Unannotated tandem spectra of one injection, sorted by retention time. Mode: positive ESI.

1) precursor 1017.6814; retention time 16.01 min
dominant (60-100%): 496.3703, 522.4244. major (25-60%): 625.5067. minor (5-25%): 478.4398, 504.3959, 510.4275, 536.4169, 679.5433. trace (0-5%): 497.0190, 520.3970, 521.7616, 958.8074.

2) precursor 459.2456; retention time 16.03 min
dominant (60-100%): 146.9042, 313.2688. major (25-60%): 403.2473, 415.2798, 441.2743, 442.2998. minor (5-25%): 314.2599, 335.2402, 396.1936, 399.2491, 401.3838, 413.3537, 414.2576, 416.2285, 440.4407. trace (0-5%): 177.0703, 197.0953, 265.0734, 311.1987, 329.3013, 336.2781, 339.3434, 377.3572, 378.4489, 385.4253, 404.0751, 424.3133.

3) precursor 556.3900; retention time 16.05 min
dominant (60-100%): 415.3491, 498.3812, 539.4076. major (25-60%): 497.4333, 538.5358. minor (5-25%): 184.1010, 475.3247, 493.4433, 496.4609, 510.6528, 511.4940. trace (0-5%): 255.2049, 265.2022, 309.1048, 363.2673, 371.3793, 383.2954, 416.3529, 421.3316, 433.3823, 451.4152, 469.3763, 492.7344, 499.1078, 500.3143, 530.6443, 545.4048, 547.7102.

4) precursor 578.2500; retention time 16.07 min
dominant (60-100%): 560.2540. major (25-60%): 321.9665. minor (5-25%): 437.3927, 488.2249, 518.3774, 520.3807, 561.4153. trace (0-5%): 249.9081, 268.0277, 293.9537, 324.0251, 501.1862, 517.3351, 519.4393.

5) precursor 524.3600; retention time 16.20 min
dominant (60-100%): 184.0260, 506.3936. major (25-60%): 505.3954. minor (5-25%): 185.0209, 186.0093. trace (0-5%): 339.3798, 461.3302, 478.3830, 479.2967, 496.4804, 504.3854, 507.4244.

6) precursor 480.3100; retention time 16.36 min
dominant (60-100%): 421.2598. major (25-60%): 163.0145, 420.2574. minor (5-25%): 124.9992, 164.0182, 165.0193, 181.0258, 182.0283, 184.0720, 419.2508.

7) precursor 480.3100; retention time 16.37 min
dominant (60-100%): 339.2921. minor (5-25%): 339.9393, 420.2773, 421.3064, 462.3316. trace (0-5%): 419.2163.

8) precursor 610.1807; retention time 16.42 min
dominant (60-100%): 184.0721, 285.0080, 355.0677. major (25-60%): 149.0440, 221.0830, 239.0936, 281.0497, 299.0600, 400.9825. minor (5-25%): 167.0543, 185.0757, 225.0415, 266.9974, 268.9770, 344.9741, 415.0341, 418.9926. trace (0-5%): 100.1118, 104.1063, 124.9990, 133.0858, 147.0642, 203.0061, 206.0549, 262.0811, 326.9663, 425.3269.

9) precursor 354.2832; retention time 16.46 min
dominant (60-100%): 103.0765, 175.0337. major (25-60%): 337.2170. minor (5-25%): 336.3442. trace (0-5%): 267.0402, 309.1785.

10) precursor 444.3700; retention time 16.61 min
dominant (60-100%): 367.3123, 385.3286. major (25-60%): 145.0331, 265.2452, 381.2671, 399.2523. minor (5-25%): 241.1943, 247.1865, 255.2887, 269.2546, 283.3170, 297.2440, 311.2448, 386.2732, 426.3207, 427.3477. trace (0-5%): 100.0810, 103.0143, 144.0832, 157.0169, 181.1212, 222.0290, 227.2047, 239.1147, 325.2910, 363.3165, 384.1797, 409.1711.

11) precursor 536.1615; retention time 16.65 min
dominant (60-100%): 281.0498, 299.0604. major (25-60%): 149.0441, 415.0345. minor (5-25%): 167.0545, 221.0831, 223.0623, 239.0938, 326.9638, 341.0164, 344.9748, 359.0270. trace (0-5%): 104.1064, 147.0648, 184.0724, 225.0415, 503.1021.

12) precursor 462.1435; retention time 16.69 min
dominant (60-100%): 445.1603. major (25-60%): 444.3679. minor (5-25%): 308.3184, 399.2583, 417.1707. trace (0-5%): 100.1303, 123.1053, 332.3039, 341.2916, 381.1985, 419.3086, 429.0811, 443.3970.

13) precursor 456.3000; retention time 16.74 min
dominant (60-100%): 315.2779. major (25-60%): 313.2719. minor (5-25%): 100.1115, 184.0713, 314.2750. trace (0-5%): 153.1071, 171.8946, 337.3968, 377.0463, 411.4046, 412.9704.

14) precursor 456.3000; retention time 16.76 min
dominant (60-100%): 438.3107. minor (5-25%): 315.2995, 393.4142, 411.2669, 436.3236, 439.3909. trace (0-5%): 313.3065, 314.3159, 375.3275, 395.3582.

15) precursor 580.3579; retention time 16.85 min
dominant (60-100%): 184.0076. minor (5-25%): 439.4225, 522.4775, 535.4277, 562.3764. trace (0-5%): 482.4523, 517.5370, 520.3936, 524.2906, 563.2531.

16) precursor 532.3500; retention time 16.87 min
dominant (60-100%): 487.2709. major (25-60%): 391.2899. minor (5-25%): 390.3457, 431.2206, 514.4490. trace (0-5%): 389.2625, 469.3435, 488.2144, 515.4000.

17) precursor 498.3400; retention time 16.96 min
dominant (60-100%): 184.0722. major (25-60%): 104.1065, 185.0759, 186.0766, 437.2012. minor (5-25%): 105.1097, 167.9785, 480.3328, 498.3420. trace (0-5%): 106.1105, 455.2101.

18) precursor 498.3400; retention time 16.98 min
dominant (60-100%): 480.3544. minor (5-25%): 184.0004, 184.9938, 185.9795, 437.2198, 479.4041. trace (0-5%): 104.0520, 105.0434, 435.3247, 453.3838, 478.3560, 481.3167.

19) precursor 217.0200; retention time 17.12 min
dominant (60-100%): 173.0445, 199.0817. major (25-60%): 155.0446, 157.0878, 176.0508. minor (5-25%): 119.0639, 128.9201, 133.0118, 147.0647, 158.0227, 175.2103, 190.1568, 200.1081. trace (0-5%): 95.0736, 126.1138, 130.0138, 158.9137, 171.0854, 172.1633, 188.2240, 189.2119.

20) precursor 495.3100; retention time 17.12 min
dominant (60-100%): 267.1617, 285.1721. major (25-60%): 184.0724. minor (5-25%): 104.1065, 185.0762, 255.1679, 259.0622, 303.1812. trace (0-5%): 105.1099, 260.0722, 372.8632, 383.1448, 383.8546, 437.2014, 478.0998.

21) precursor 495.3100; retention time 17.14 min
dominant (60-100%): 267.1331, 478.3636. major (25-60%): 184.1614, 477.3089. minor (5-25%): 104.0621, 432.4063, 437.2920, 439.2814, 450.3912, 459.4169. trace (0-5%): 195.0345, 255.2879, 259.1579, 268.1222, 285.2006, 320.1266, 323.2898, 373.4054, 407.3600, 421.3519, 435.4304, 436.3907, 449.3718, 451.3406, 452.4706, 460.5417, 479.3073, 486.4160.

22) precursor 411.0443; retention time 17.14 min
dominant (60-100%): 217.0167. minor (5-25%): 327.0764, 369.1226. trace (0-5%): 109.1012, 130.0852, 350.3019.

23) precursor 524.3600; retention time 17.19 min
dominant (60-100%): 184.0723. major (25-60%): 104.1066, 185.0761, 186.0766, 463.2171. minor (5-25%): 105.1099, 167.9788, 506.3494, 524.3584. trace (0-5%): 481.2326.

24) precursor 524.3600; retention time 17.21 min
dominant (60-100%): 505.4088, 506.3904. major (25-60%): 184.0277. minor (5-25%): 185.0219, 463.2540. trace (0-5%): 186.0458, 504.4192, 507.3404.

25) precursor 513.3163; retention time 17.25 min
dominant (60-100%): 111.0434. major (25-60%): 129.0543, 184.0724, 184.9926, 205.8222, 242.2836, 327.2513. minor (5-25%): 114.0166, 128.9533, 129.1657, 178.1364, 304.2469, 390.8695, 433.8376, 483.8253.

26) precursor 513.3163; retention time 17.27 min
dominant (60-100%): 495.3750. major (25-60%): 327.3430, 373.2322, 468.4293, 496.4345. minor (5-25%): 184.1348, 185.0668, 195.0471, 227.2267, 249.1111, 325.3437, 339.2675, 372.3442, 377.3403, 381.2987, 383.1047, 391.3651, 393.2527, 427.9795, 431.3307, 450.3252, 453.1595, 455.3914, 457.2944, 467.4740, 470.4160, 471.2639, 477.2815.

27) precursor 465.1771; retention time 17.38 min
dominant (60-100%): 258.9724. major (25-60%): 409.0952. minor (5-25%): 212.9928, 420.2556, 447.4026, 448.1657. trace (0-5%): 113.0820, 405.2078, 419.2589, 446.3979.

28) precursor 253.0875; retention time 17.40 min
dominant (60-100%): 235.2224. major (25-60%): 211.0709. minor (5-25%): 151.1842, 169.0474, 193.1649, 195.2050, 197.1825, 207.2189, 217.1986. trace (0-5%): 97.1316, 123.1623, 125.1531, 137.0652, 138.0972, 141.1398, 155.0216, 157.0334, 163.1787, 179.0992, 209.1342, 209.9149, 211.9336, 233.8018, 236.1994.

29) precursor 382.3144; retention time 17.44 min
dominant (60-100%): 103.0350, 364.2886. major (25-60%): 175.0769, 337.2614. minor (5-25%): 319.2031, 322.1726, 323.2342, 335.9689, 347.3785, 365.3292. trace (0-5%): 109.1289, 197.2220, 222.1261, 263.1552, 306.0896, 309.1017, 310.3471, 324.2561, 340.2375, 349.0894, 350.3977.

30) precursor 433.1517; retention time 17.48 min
dominant (60-100%): 335.1293, 377.0550. major (25-60%): 279.0447, 320.9472. minor (5-25%): 215.0605, 222.9995, 244.9311, 271.1775. trace (0-5%): 158.9995, 313.2304, 322.8598, 415.3051.

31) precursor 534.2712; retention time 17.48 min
dominant (60-100%): 433.1515. major (25-60%): 377.0890. minor (5-25%): 104.1067, 271.2034, 279.1136, 321.0260, 335.1751. trace (0-5%): 100.1115, 124.0755, 184.0717, 215.1418, 223.0495, 245.0004, 367.2863, 433.2390, 454.3524.

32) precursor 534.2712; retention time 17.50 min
dominant (60-100%): 433.1571. major (25-60%): 478.2052. minor (5-25%): 489.0736.

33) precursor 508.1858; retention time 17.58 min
dominant (60-100%): 367.2830. major (25-60%): 223.0621, 281.0500, 299.0612, 355.0684. minor (5-25%): 104.1065, 149.0446, 184.0719, 297.0803, 310.0948. trace (0-5%): 113.0916, 129.9926, 133.0933, 197.2157, 217.8778, 219.8772, 265.2462, 319.8265, 359.0275.

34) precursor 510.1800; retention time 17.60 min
dominant (60-100%): 447.1560, 465.0573. major (25-60%): 373.1081, 492.3976. minor (5-25%): 149.0065, 184.0495, 223.0748, 225.0139, 297.0708, 299.0550, 371.1106, 372.1295, 446.2469, 463.9493. trace (0-5%): 150.9841, 167.0061, 224.1643, 298.1361, 465.6942, 493.3733.

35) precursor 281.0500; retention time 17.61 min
dominant (60-100%): 263.1708. major (25-60%): 264.1499. minor (5-25%): 193.1363, 197.1562, 207.0809, 221.1762, 235.2211, 239.2597, 245.1323, 246.2307, 262.2448. trace (0-5%): 123.1098, 124.9625, 149.0779, 153.1729, 155.1244, 179.0302, 185.1550, 191.1040, 198.1954, 199.2036, 203.1419, 205.0401, 211.2014, 219.2108, 225.1452, 237.1984, 281.0504.

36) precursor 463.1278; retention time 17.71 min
dominant (60-100%): 446.2282. major (25-60%): 445.3671. minor (5-25%): 197.0504, 419.3575, 420.3253, 427.4617, 444.3139. trace (0-5%): 297.0732, 308.2546, 309.2115, 369.3162, 382.2317, 400.2580, 402.4354, 403.2336, 405.2919, 407.1088, 417.4633, 418.5049, 429.2122, 446.9548, 454.0957.

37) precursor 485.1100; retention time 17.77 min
dominant (60-100%): 485.1098. minor (5-25%): 146.9810. trace (0-5%): 106.8913, 133.1008, 152.1041, 163.0839, 272.9115, 330.7035, 339.2885, 405.8300, 431.5253, 448.3484, 468.0210.

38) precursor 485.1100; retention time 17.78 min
dominant (60-100%): 485.1128. minor (5-25%): 425.3568, 440.4242, 467.3745. trace (0-5%): 146.9841, 259.2112, 339.3755, 353.2010, 359.1741, 367.2867, 403.2193, 406.3136, 411.2991, 421.4387, 422.3915, 427.2765, 429.2304, 439.4190, 441.3428, 448.3102, 449.2940, 451.5351, 453.4142, 463.0008, 466.5696, 468.4212, 475.8770, 476.7382.

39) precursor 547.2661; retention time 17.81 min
dominant (60-100%): 529.4009. major (25-60%): 487.3638, 491.2029, 530.4443. minor (5-25%): 291.2741, 293.2236, 313.3762, 340.2798, 341.3939, 361.2802, 362.4313, 415.2569, 442.3269, 445.2597, 449.3515, 453.2563, 459.5139, 483.3623, 484.4024, 485.5002, 488.5168, 489.3924, 502.3891, 511.4366, 528.4307. trace (0-5%): 270.1245, 283.1870, 456.4913.

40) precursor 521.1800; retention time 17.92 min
dominant (60-100%): 502.4238, 503.3841. major (25-60%): 183.9985, 476.3676, 504.4030, 513.0123. minor (5-25%): 169.0366, 195.0007, 415.4215, 422.0100, 423.2786, 444.4176, 445.3679, 458.4182, 459.4885, 460.3486, 461.4174, 462.4560, 463.4202, 465.2789, 474.7029, 475.4733, 477.3896, 478.4137, 485.5404, 488.7427, 489.5100, 512.2192.

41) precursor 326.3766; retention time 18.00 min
dominant (60-100%): 250.9924. major (25-60%): 308.2265, 309.2776. minor (5-25%): 175.0631, 238.2650, 266.1391, 281.2177, 284.2867. trace (0-5%): 99.1101, 166.1765, 211.2212, 224.1523, 253.2523, 282.1273, 285.0225, 291.2465, 296.2156, 310.1143, 318.2736.

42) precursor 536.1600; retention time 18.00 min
dominant (60-100%): 281.0497, 299.0602. major (25-60%): 149.0441, 415.0345. minor (5-25%): 167.0546, 173.0798, 221.0829, 223.0622, 341.0158, 344.9745, 359.0267, 503.1042. trace (0-5%): 147.0647, 184.0722, 239.0935, 326.9635.

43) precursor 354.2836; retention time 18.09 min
dominant (60-100%): 103.0323, 175.0737. major (25-60%): 337.2313. minor (5-25%): 266.9865, 309.1980, 336.3012. trace (0-5%): 294.1325.

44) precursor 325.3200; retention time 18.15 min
dominant (60-100%): 307.1921. major (25-60%): 280.2085. minor (5-25%): 123.1097, 137.0155, 205.1358, 211.1666, 265.1842, 267.1327, 269.2732, 279.2618, 280.8750, 289.1921, 297.0778, 308.1978. trace (0-5%): 109.1214, 165.1428, 177.2088, 179.1100, 183.0518, 184.9553, 193.1044, 209.0538, 213.1189, 249.2617, 251.1728, 271.2689, 283.1332, 293.1814.

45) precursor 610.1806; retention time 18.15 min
dominant (60-100%): 355.0682. major (25-60%): 221.0833, 285.0082. minor (5-25%): 149.0442, 184.0723, 239.0935, 281.0497, 299.0603, 344.9748, 400.9828, 415.0348, 418.9935. trace (0-5%): 100.1115, 167.0543, 225.0421, 266.9973, 425.3248.

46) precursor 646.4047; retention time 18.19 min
dominant (60-100%): 184.0046. minor (5-25%): 583.3965, 587.2881, 596.3988, 628.4335, 629.5374. trace (0-5%): 184.9417, 364.2424, 461.3684, 463.4993, 478.4295, 503.4335, 505.5274, 525.3541, 547.5413, 559.3284, 561.4138, 586.2513, 588.3719, 601.3979, 602.6438, 603.3179, 610.4291, 611.4434, 614.5836, 627.6919.

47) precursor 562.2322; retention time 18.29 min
dominant (60-100%): 421.4599, 504.3271, 544.3428. major (25-60%): 461.3087, 462.8721, 499.2718, 502.3680. minor (5-25%): 199.1801, 306.1622, 313.3352, 324.2215, 364.2656, 365.2416, 366.3834, 367.3105, 390.3897, 422.3270, 426.2285, 439.3398, 449.3874, 464.5594, 481.4490, 486.3657, 505.1879, 517.3654, 518.3342, 530.4168, 545.5103.

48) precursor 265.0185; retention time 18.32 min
dominant (60-100%): 265.0185. trace (0-5%): 95.0852, 97.0647, 97.1008, 107.0847, 109.1008, 121.1002, 123.0798, 123.1164, 135.1164, 149.1327, 246.1455, 246.1835, 246.2305, 247.1612, 248.9864, 249.9963.

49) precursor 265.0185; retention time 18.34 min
dominant (60-100%): 247.1558. minor (5-25%): 151.1606, 161.0426, 205.0391, 207.1547, 219.2101, 229.1180, 246.2473. trace (0-5%): 80.9980, 83.1121, 109.1184, 123.1020, 133.0160, 135.0647, 136.0544, 145.0655, 163.1366, 167.0376, 181.1046, 189.2346, 191.0862, 193.1342, 195.0195, 203.1609, 209.1465, 223.1333, 233.2029, 248.1141.

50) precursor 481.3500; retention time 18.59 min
dominant (60-100%): 463.3627. major (25-60%): 421.2383. minor (5-25%): 104.0948, 168.0350, 180.9689, 240.0932, 241.1227, 273.0684, 274.0831, 275.0583, 340.3806, 418.4024, 422.1967, 425.1063, 436.4072. trace (0-5%): 184.1440, 293.2333, 339.3145, 351.2498, 420.4466, 423.3516, 435.5034, 437.7293, 445.2635, 446.1957, 464.3068, 472.9109.

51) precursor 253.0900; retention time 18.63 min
dominant (60-100%): 210.9677, 235.1103. major (25-60%): 194.9963. minor (5-25%): 123.1256, 148.9739, 169.0037, 193.0966, 197.1175, 207.0895, 217.1459, 225.2425. trace (0-5%): 109.1415, 111.1528, 137.1576, 139.1747, 141.0688, 151.0426, 175.1296, 176.9946, 179.1593, 181.1874, 183.1479, 195.9460, 236.0825.

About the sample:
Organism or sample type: Mus musculus
Instrument: LTQ Orbitrap Velos
Preparation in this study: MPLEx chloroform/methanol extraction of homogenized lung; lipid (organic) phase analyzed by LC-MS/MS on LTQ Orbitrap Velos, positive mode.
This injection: material: lung; method: lipidomics LC-MS/MS positive mode, LTQ Orbitrap Velos; time: 4 days
Study: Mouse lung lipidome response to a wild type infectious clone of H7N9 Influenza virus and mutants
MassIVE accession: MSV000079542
